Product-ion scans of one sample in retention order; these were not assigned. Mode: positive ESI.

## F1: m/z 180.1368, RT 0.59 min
84.9572	5
111.0031	6
119.0516	6
121.0621	35
125.9665	8
128.9496	8
130.9749	9
150.0046	6
157.9706	3
158.9689	5
164.9855	6
169.0356	5
172.0057	14
177.0334	3
180.1366	100

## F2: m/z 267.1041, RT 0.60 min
85.0109	15
85.0250	21
97.0265	8
98.9736	8
105.0524	19
109.0251	8
123.0682	9
127.0358	26
136.0574	26
137.0592	8
140.9849	7
145.0479	100
146.9684	12
151.0261	7
158.0552	7
163.0602	40
171.0600	7
177.0544	15
181.0705	13
198.9521	8
204.0462	13
205.0956	9
209.0185	9
213.0711	8
214.9336	27
218.0841	11
219.0526	7
219.9333	8
221.0312	9
222.0096	8
225.0063	13
230.0072	13
248.9380	9
258.9687	11
260.8839	7
267.1002	12

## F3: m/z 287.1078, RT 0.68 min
84.9584	16
136.1085	7
172.9731	6
175.0144	7
189.9817	6
193.0835	7
198.0039	7
208.8847	4
210.9414	7
214.1099	7
221.0311	8
228.8919	7
229.0780	6
244.9250	6
246.9025	5
258.8897	7
262.9477	18
264.8904	7
267.0606	14
267.1526	5
269.0252	7
277.9032	8
285.0673	7
287.1103	100

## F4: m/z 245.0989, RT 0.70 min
86.0965	14
109.0498	13
113.0571	12
113.1306	9
114.9934	13
116.0550	10
144.0516	13
147.0067	10
171.0136	12
171.0418	17
181.0343	10
183.9386	11
187.0557	9
188.0213	12
189.0394	16
192.9506	10
198.0359	8
198.9898	14
199.9267	12
200.9382	7
202.0858	15
204.0150	12
209.9297	14
210.0697	11
211.1339	8
226.0764	13
229.0807	10
245.0998	100

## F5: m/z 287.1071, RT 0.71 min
94.0226	10
97.0260	10
97.1043	12
114.0331	8
135.0377	15
146.9890	6
150.0876	11
155.0016	11
177.0451	12
179.0773	7
182.0430	9
200.0858	9
208.0440	10
209.0106	8
216.9309	7
218.0623	8
222.0260	10
224.0907	11
228.8886	5
229.0890	8
234.9537	7
234.9919	5
239.0244	12
243.0991	9
244.0816	8
245.0978	19
246.0819	7
246.9880	14
249.9357	9
262.1446	14
263.0413	10
264.8653	7
265.9171	7
280.9546	8
287.1086	100

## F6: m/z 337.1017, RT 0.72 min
97.0723	4
116.0662	3
137.0588	4
160.0445	5
160.0637	17
174.0827	9
185.0205	5
202.8746	4
215.0437	4
217.9852	4
242.9458	3
248.9295	7
254.9907	4
259.0954	2
267.0632	11
273.9756	4
274.0646	4
289.8946	3
307.0699	3
308.9085	3
310.9106	4
314.9167	6
319.2895	9
331.0367	5
332.7804	3
335.0627	4
335.1306	53
335.2480	5
337.1050	100

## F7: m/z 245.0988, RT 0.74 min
84.0440	4
116.0566	4
118.0528	4
118.0834	3
132.0058	4
168.0002	3
177.0518	4
182.9139	3
184.0951	4
189.0239	4
189.0528	6
193.0425	3
197.0242	5
197.1129	4
198.9235	3
199.0818	3
201.0536	5
202.0432	5
204.9657	3
209.1260	5
209.9208	3
215.9552	4
216.9651	3
226.0487	2
229.0841	9
234.9460	3
235.9036	4
245.1001	100

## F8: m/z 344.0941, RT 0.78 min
87.0069	8
127.0392	7
138.0501	25
152.0381	12
154.0447	7
165.9937	5
170.9615	5
182.0421	48
183.0464	12
184.9710	8
187.0722	3
193.0026	6
199.1418	6
212.9226	12
213.1550	6
220.8827	7
223.0363	4
231.0983	5
235.9779	6
242.9426	6
260.0437	4
263.0291	3
264.9082	5
267.0068	6
283.2580	5
286.0160	5
287.7691	6
293.9913	4
295.0285	8
317.0168	7
328.4057	10
333.0770	7
334.0045	5
344.0935	100

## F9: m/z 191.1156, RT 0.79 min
125.9859	7
148.0716	21
154.9602	3
160.0741	100
161.0790	10
161.9979	4
191.1162	35

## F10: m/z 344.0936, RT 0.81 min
83.0466	4
88.0499	6
117.0473	5
138.0516	43
139.0554	4
153.0532	5
163.0754	3
177.9964	5
181.1168	3
181.9924	4
182.0424	15
182.9465	3
183.0423	3
195.0519	3
206.9812	2
223.8747	4
227.1424	3
233.9405	5
243.0193	3
257.0705	3
259.0690	4
259.0890	3
263.0137	2
282.1041	4
286.0841	4
296.6974	4
296.9028	4
297.0455	3
300.1106	3
301.0816	3
303.2292	4
318.9164	4
325.8723	3
342.0670	3
342.1022	3
344.0927	100

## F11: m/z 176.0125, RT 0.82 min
74.9256	30
116.9782	29
118.0338	28
125.0025	59
130.9709	33
148.0174	25
157.0850	30
159.0615	19
176.0091	100

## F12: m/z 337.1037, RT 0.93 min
156.0440	8
167.0669	5
168.0536	5
193.0987	10
198.0325	8
204.9326	7
207.0813	7
237.9042	6
243.0852	6
250.0765	6
252.9583	5
255.0344	5
258.8977	7
263.0478	10
276.9009	6
286.9079	4
293.8622	5
294.9149	6
302.8759	10
307.0062	9
307.9541	8
308.9158	6
311.9511	7
312.9219	7
314.9280	6
332.8639	5
335.1332	5
335.1561	6
337.1008	100

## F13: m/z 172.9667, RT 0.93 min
84.9581	100
85.9218	9
122.0172	11
125.9845	15
130.0389	8
132.0051	9
134.1513	8
143.9998	9
150.0137	39
162.0100	13
162.0523	14

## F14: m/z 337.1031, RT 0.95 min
132.0790	4
135.0953	8
160.0553	5
174.0198	5
187.0777	5
200.0292	5
206.1222	4
212.9324	9
215.1469	6
218.0481	6
221.0274	6
272.1006	9
277.0599	4
291.8767	4
295.9035	5
312.9144	8
327.7950	5
335.2422	5
337.1015	100

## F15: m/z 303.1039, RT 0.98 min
154.9305	7
158.0870	9
171.0530	11
175.0377	6
203.0575	10
227.0680	13
229.9781	12
230.9101	8
230.9865	10
234.9865	14
238.1082	9
243.1046	6
252.9984	9
256.9846	11
257.0442	11
259.0917	24
260.0887	7
263.9013	12
269.0381	6
270.0263	8
270.0622	10
276.9570	14
280.9102	9
281.9152	9
291.1096	8
301.1292	16
303.1056	100

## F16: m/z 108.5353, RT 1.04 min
87.0034	54
90.9030	32
96.0078	100

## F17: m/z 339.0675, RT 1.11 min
87.0492	11
117.0619	6
123.0772	7
127.0340	8
135.0434	8
151.0367	9
153.0508	7
163.0973	12
164.1116	9
174.0847	6
175.0295	6
185.0615	6
199.0322	8
213.1268	6
218.8690	13
219.0147	5
219.1098	6
221.0659	6
228.0079	6
229.0532	8
231.0528	6
249.0560	8
255.0737	9
257.0691	9
266.0513	9
267.0059	7
270.1487	6
286.0881	6
289.9373	8
293.0143	10
293.0800	10
298.9867	6
321.0151	7
331.0893	9
337.1024	100
339.0690	56

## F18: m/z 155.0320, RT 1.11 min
129.1193	11
132.9639	5
137.0212	100
139.0339	10
141.9544	14
151.1178	8
155.0315	59

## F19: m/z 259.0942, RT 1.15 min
86.0955	9
105.0324	4
131.0410	4
131.0779	4
153.0681	6
159.0772	4
161.0106	3
165.0678	4
171.0719	4
172.9671	4
173.0597	4
174.0330	8
174.9659	3
177.0491	3
184.0464	4
185.0267	3
185.0541	7
189.0537	4
201.0522	5
202.0249	6
205.0503	7
208.0274	4
212.9474	5
213.0730	6
217.0480	14
217.1181	4
218.0866	4
227.0707	11
229.0487	44
234.9479	8
239.0345	5
241.0377	3
243.0981	7
243.1326	6
244.0718	8
259.0944	100

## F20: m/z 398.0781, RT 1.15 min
81.0330	18
83.0434	16
97.0236	20
121.0612	56
126.9988	17
127.0376	100
149.0456	17
152.1049	23
154.0938	18
160.9856	36
175.0683	19
190.0915	22
197.0166	16
201.0477	17
213.0255	16
215.0230	18
227.0444	16
229.0401	19
239.0165	18
240.0770	20
260.1242	25
272.1317	18
273.0730	33
276.9930	20
290.1467	35
325.0357	21
331.0414	21
343.1689	18
348.0513	24
353.0120	20
357.0251	21
361.1819	52
371.0291	26
379.1321	22
379.1701	22
389.0405	23

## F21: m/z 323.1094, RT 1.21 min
86.0965	4
97.0130	4
101.0619	8
121.0289	5
123.0714	4
136.0804	4
141.0892	5
145.0808	11
145.1034	4
147.1109	4
153.0329	4
163.0350	3
165.0713	3
173.0178	4
179.0456	4
182.0472	4
182.0802	4
187.0115	3
189.0034	4
195.0807	3
201.0466	4
213.0294	3
213.0501	3
217.0528	3
220.1072	3
234.0111	3
261.8841	3
264.0742	6
271.0975	4
273.0753	4
299.0900	5
305.1093	3
308.8989	5
316.8777	3
321.0568	3
323.1095	100

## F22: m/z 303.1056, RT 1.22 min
83.0505	11
85.0293	30
85.0653	10
105.0306	12
111.0191	11
114.0495	10
121.0631	65
127.0368	24
129.1062	13
135.0763	9
137.0410	12
139.0563	10
141.0541	14
142.0593	12
145.0485	9
145.0637	11
161.0972	11
163.0388	11
163.0625	16
163.0817	10
182.9935	9
187.0541	14
187.0770	20
201.0854	9
203.0666	23
205.0854	30
217.0533	10
229.0520	14
231.0469	12
233.0305	9
246.8668	10
259.0959	33
265.1082	15
286.1488	13
301.1272	48
303.1011	100

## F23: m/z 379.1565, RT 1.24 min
137.0932	6
149.0010	4
151.0392	52
152.0462	4
165.0918	6
174.0547	19
177.0580	5
185.1158	5
197.1070	5
201.1097	6
202.0870	16
203.1368	5
217.1012	6
217.1510	4
218.1062	5
220.0998	16
233.1592	10
241.0633	5
243.0519	4
260.0497	4
263.0509	5
273.0711	5
302.1382	5
302.1921	5
305.0580	6
314.0472	5
331.0940	6
337.0221	5
343.0566	5
351.1064	7
365.9444	7
368.1610	4
375.9099	5
377.0353	5
377.1333	7
379.1547	100

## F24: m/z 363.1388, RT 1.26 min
86.0345	16
99.0440	9
116.0640	8
121.0998	7
130.0634	8
141.0175	7
151.0347	16
156.1388	9
165.0897	7
169.0419	7
175.1119	6
187.0675	6
189.0827	6
206.0494	6
218.0798	7
230.9315	9
232.1037	8
253.0644	6
254.1008	8
255.0095	6
258.0725	6
261.0218	6
275.0698	9
278.1141	19
280.0216	7
297.6886	9
304.0983	10
305.0789	7
317.1153	22
338.6965	8
341.0438	6
343.1023	7
344.2461	8
361.0092	12
361.1104	100
363.1410	39

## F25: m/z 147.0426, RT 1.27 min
91.0544	6
97.9902	8
112.1081	4
113.0230	12
119.0468	5
120.0225	6
121.0291	11
124.0384	8
125.0475	6
132.0403	6
135.0421	10
136.0386	10
143.9895	8
145.0454	10
147.0401	100

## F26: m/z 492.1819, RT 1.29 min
137.0652	27
151.0478	14
152.1168	16
161.0577	17
167.0559	16
177.0478	14
181.0907	34
203.0720	17
205.0942	14
252.0609	34
258.0835	15
259.0823	13
260.1034	66
260.9651	12
274.0367	14
274.0915	14
278.1066	52
286.0779	34
287.0852	19
293.0271	13
314.0108	12
326.0235	13
356.0610	16
377.0609	20
389.1282	16
394.0708	13
407.1520	47
433.1260	14
447.1730	18
448.1560	14
476.2360	13
487.0837	12
489.1420	14
490.2083	18
490.2676	20
492.1864	100

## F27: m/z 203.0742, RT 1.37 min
81.0343	6
81.0712	6
82.0682	6
109.0972	4
118.0604	6
120.0737	5
130.0992	5
144.0747	6
146.0596	5
146.9892	6
148.0437	7
151.1106	4
153.0372	7
157.0294	3
158.9928	4
162.0354	5
162.9904	4
167.0636	7
171.0180	4
173.0681	10
174.9821	4
177.0078	5
180.0272	4
181.0616	3
184.0937	4
184.9679	8
188.0779	19
189.0426	5
190.0709	7
190.2371	6
191.0187	4
194.0437	6
194.0686	15
194.1519	6
200.8714	5
203.0731	100

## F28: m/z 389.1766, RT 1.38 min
99.0454	2
105.0335	3
117.0299	2
127.0338	2
139.0378	1
143.1048	1
145.0297	1
146.0312	2
147.0436	3
159.0000	1
162.0959	1
165.0761	1
169.0632	1
171.1294	1
177.0540	19
178.0556	2
179.0620	1
185.0363	1
211.1321	1
227.1647	2
228.1600	1
229.0868	1
243.8751	1
253.0969	1
262.0016	1
279.0746	2
297.0886	2
299.0736	2
318.6725	1
345.0937	2
365.0856	2
371.1218	2
386.6632	1
387.0894	5
387.1617	8
389.1766	100

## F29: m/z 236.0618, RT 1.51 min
87.0319	11
98.9645	10
107.0836	10
109.0655	10
110.0093	8
118.0651	10
121.0507	8
122.1047	10
133.0464	8
134.9841	17
139.0415	9
153.0408	14
153.9802	9
158.9969	12
161.0430	10
164.9705	9
169.0000	9
170.0490	17
171.0792	10
175.0759	25
178.0503	13
179.0440	20
185.0630	14
189.0051	10
191.0349	16
192.1852	9
194.0708	23
201.0048	27
202.0688	9
203.0681	11
204.0483	12
212.0711	14
216.9779	11
217.0881	19
218.0655	11
236.0646	100

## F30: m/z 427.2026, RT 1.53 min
109.0269	5
136.1203	3
145.0284	24
145.0496	9
149.0612	6
150.0877	3
158.0693	3
159.0840	4
159.1138	5
163.0610	9
177.0540	100
178.0598	3
211.1119	3
229.1207	4
230.0723	5
244.0843	3
247.1350	3
248.1227	6
257.9677	3
263.1012	4
265.1421	44
266.1410	15
273.0304	3
307.1040	6
308.1024	4
325.1049	5
338.1056	3
343.1629	24
344.1022	5
391.1818	10
409.1898	3
410.1905	3
425.1041	25
425.1589	5
427.2067	74

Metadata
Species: Citrus sinensis
Mass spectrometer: maXis 4G
Preparation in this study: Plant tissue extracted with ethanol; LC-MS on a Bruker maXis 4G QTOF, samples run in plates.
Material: Roots
Health: Sick
Genotype: rootstock: Sour Orange
Strain: Parson Brown
Hlb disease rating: 3
Title: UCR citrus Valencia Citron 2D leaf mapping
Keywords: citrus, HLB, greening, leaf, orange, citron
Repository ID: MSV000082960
